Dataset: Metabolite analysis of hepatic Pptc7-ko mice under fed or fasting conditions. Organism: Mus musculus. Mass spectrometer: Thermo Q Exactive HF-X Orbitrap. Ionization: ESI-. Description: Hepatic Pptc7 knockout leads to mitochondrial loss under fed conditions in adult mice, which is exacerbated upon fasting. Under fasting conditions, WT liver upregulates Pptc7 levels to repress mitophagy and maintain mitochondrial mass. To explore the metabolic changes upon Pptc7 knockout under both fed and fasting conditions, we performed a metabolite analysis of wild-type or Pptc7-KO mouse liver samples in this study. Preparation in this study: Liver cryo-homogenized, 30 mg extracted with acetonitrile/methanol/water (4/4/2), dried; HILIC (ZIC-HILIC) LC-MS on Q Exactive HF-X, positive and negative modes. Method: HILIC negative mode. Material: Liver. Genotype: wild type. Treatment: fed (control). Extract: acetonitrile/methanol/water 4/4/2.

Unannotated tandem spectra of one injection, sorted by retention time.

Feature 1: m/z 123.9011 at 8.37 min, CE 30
strong (>30%): 123.901
weak (<5%): 123.875

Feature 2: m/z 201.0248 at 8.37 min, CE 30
strong (>30%): 59.013 201.025
medium (5-30%): 157.035

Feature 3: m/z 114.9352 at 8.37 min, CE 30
strong (>30%): 114.935
weak (<5%): 114.855

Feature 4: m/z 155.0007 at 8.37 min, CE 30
strong (>30%): 59.013

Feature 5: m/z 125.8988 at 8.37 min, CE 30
strong (>30%): 125.899
weak (<5%): 125.807 125.993

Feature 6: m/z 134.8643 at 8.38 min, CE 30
strong (>30%): 134.865
weak (<5%): 134.893

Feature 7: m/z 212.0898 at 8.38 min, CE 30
strong (>30%): 130.086
medium (5-30%): 114.935
weak (<5%): 123.901

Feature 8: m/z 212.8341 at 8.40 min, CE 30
strong (>30%): 114.935 212.834
medium (5-30%): 123.901 131.090
weak (<5%): 130.086

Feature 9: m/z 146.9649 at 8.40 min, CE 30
strong (>30%): 61.987
medium (5-30%): 57.975
weak (<5%): 146.965

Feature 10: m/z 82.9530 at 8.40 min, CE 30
strong (>30%): 82.953
weak (<5%): 66.958 55.018

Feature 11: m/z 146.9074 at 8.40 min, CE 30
strong (>30%): 61.987
medium (5-30%): 146.907 57.975
weak (<5%): 61.956

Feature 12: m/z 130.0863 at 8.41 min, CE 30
strong (>30%): 130.086
weak (<5%): 84.081

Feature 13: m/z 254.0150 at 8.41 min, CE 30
strong (>30%): 61.987

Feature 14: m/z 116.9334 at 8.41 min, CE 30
strong (>30%): 116.933
weak (<5%): 99.925 73.028

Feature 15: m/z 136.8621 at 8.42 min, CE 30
strong (>30%): 136.862
weak (<5%): 94.980 93.034

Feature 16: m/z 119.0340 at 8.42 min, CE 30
strong (>30%): 61.987
medium (5-30%): 79.956 94.029 64.999 77.038

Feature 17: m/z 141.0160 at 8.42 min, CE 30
strong (>30%): 59.013
medium (5-30%): 141.020
weak (<5%): 121.102 113.527 57.515 125.458 75.610 67.614 115.552

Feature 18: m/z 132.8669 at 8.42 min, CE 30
strong (>30%): 132.867
weak (<5%): 132.768 132.969 132.963

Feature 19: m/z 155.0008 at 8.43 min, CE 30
strong (>30%): 59.013

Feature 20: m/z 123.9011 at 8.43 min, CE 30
strong (>30%): 123.901
weak (<5%): 123.812 123.993

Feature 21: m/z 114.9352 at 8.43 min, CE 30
strong (>30%): 114.935

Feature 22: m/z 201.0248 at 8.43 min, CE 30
strong (>30%): 59.013
medium (5-30%): 201.025 157.035

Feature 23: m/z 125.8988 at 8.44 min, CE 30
strong (>30%): 125.899
weak (<5%): 125.807 125.993

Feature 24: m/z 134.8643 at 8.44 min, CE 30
strong (>30%): 134.865

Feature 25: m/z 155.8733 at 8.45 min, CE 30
strong (>30%): 155.873 57.975 59.013
medium (5-30%): 60.016
weak (<5%): 112.921

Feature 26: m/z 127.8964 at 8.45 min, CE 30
strong (>30%): 127.896
medium (5-30%): 128.034
weak (<5%): 127.801 127.988

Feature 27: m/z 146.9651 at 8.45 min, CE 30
strong (>30%): 61.987
medium (5-30%): 57.975
weak (<5%): 146.965 61.956

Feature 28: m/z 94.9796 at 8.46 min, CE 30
strong (>30%): 76.969 94.980

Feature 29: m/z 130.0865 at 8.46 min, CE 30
strong (>30%): 130.086
weak (<5%): 129.990

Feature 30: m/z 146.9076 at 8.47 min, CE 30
strong (>30%): 61.987
medium (5-30%): 146.907 57.975
weak (<5%): 61.956

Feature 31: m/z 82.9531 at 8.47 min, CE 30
strong (>30%): 82.953
weak (<5%): 66.958

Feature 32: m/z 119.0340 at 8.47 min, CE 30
strong (>30%): 61.987 94.029
medium (5-30%): 79.956 93.033

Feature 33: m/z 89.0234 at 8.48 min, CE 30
strong (>30%): 89.023
weak (<5%): 71.013 87.008 71.002 78.974 52.042

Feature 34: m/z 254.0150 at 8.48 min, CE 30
strong (>30%): 61.987

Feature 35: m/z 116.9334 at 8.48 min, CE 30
strong (>30%): 116.933
weak (<5%): 99.925 73.028

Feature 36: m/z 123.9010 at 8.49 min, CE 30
strong (>30%): 123.901
weak (<5%): 123.927

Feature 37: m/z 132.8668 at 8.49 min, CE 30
strong (>30%): 132.867

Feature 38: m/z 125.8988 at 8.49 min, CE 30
strong (>30%): 125.899

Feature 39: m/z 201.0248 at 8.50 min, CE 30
strong (>30%): 59.013 201.025
medium (5-30%): 157.035

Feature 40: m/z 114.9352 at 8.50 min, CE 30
strong (>30%): 114.935
weak (<5%): 114.856 114.912

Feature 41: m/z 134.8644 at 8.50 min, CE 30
strong (>30%): 134.865
weak (<5%): 135.030 135.044

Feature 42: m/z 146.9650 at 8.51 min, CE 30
strong (>30%): 61.987
medium (5-30%): 57.975
weak (<5%): 146.965

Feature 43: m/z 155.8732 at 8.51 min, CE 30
strong (>30%): 155.873 57.975 59.013
medium (5-30%): 60.016
weak (<5%): 112.921 58.983

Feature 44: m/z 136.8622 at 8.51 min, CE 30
strong (>30%): 136.862
weak (<5%): 94.980 93.034

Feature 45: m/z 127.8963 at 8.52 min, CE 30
strong (>30%): 127.896
medium (5-30%): 128.034
weak (<5%): 127.990 127.869

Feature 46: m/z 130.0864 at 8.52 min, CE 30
strong (>30%): 130.086
weak (<5%): 129.989 130.181

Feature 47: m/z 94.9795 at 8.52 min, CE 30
strong (>30%): 76.969 94.980

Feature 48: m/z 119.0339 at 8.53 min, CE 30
strong (>30%): 61.987 94.029
medium (5-30%): 79.956 93.034 84.975 70.005

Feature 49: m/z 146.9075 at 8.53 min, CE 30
strong (>30%): 61.987
medium (5-30%): 146.907 57.975

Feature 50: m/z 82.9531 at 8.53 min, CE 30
strong (>30%): 82.953
weak (<5%): 66.958

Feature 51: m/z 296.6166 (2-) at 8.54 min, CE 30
strong (>30%): 296.617
weak (<5%): 96.959 496.274

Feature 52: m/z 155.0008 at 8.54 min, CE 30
strong (>30%): 59.013

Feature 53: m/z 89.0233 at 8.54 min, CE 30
strong (>30%): 89.023
weak (<5%): 71.013 87.008 71.015

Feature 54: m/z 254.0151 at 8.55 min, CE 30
strong (>30%): 61.987

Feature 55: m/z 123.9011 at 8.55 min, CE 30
strong (>30%): 123.901
weak (<5%): 124.007 123.993 123.987

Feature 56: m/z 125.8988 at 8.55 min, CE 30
strong (>30%): 125.899
weak (<5%): 125.926

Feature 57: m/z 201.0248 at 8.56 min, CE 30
strong (>30%): 59.013 201.025
medium (5-30%): 157.035

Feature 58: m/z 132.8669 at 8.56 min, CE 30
strong (>30%): 132.867

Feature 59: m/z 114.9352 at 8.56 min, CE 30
strong (>30%): 114.935

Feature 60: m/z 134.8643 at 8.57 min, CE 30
strong (>30%): 134.865
weak (<5%): 134.763 134.969

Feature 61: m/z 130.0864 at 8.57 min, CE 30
strong (>30%): 130.086
weak (<5%): 129.990

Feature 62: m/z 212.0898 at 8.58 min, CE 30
strong (>30%): 130.086
medium (5-30%): 114.935
weak (<5%): 123.901 59.013

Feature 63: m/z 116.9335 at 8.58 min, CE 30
strong (>30%): 116.933
weak (<5%): 73.028 90.017 59.013 71.049

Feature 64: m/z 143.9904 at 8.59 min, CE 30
strong (>30%): 61.987
medium (5-30%): 125.990 72.016 71.013 141.986
weak (<5%): 83.049 65.894 104.118 137.900

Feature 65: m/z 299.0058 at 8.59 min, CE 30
strong (>30%): 217.003
medium (5-30%): 59.013 174.992

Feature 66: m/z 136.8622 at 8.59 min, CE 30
strong (>30%): 136.862
weak (<5%): 94.980

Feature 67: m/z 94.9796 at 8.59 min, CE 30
strong (>30%): 76.969 94.980

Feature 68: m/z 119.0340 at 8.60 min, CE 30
strong (>30%): 61.987 94.029
medium (5-30%): 79.956 114.873 73.093 105.132

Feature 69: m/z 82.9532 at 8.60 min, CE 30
strong (>30%): 82.953
weak (<5%): 66.958

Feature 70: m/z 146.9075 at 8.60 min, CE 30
strong (>30%): 61.987
medium (5-30%): 146.907 57.975

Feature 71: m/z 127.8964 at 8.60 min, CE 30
strong (>30%): 127.896
medium (5-30%): 128.034

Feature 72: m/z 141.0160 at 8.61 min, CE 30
strong (>30%): 59.013
weak (<5%): 141.020 91.918

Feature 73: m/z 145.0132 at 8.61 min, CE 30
strong (>30%): 145.013 71.013 101.071 115.003 74.024 101.060 87.007 59.013
medium (5-30%): 61.987 139.838 53.954 99.080 58.036 81.997

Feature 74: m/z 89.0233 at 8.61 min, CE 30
strong (>30%): 89.023
weak (<5%): 71.013 87.008
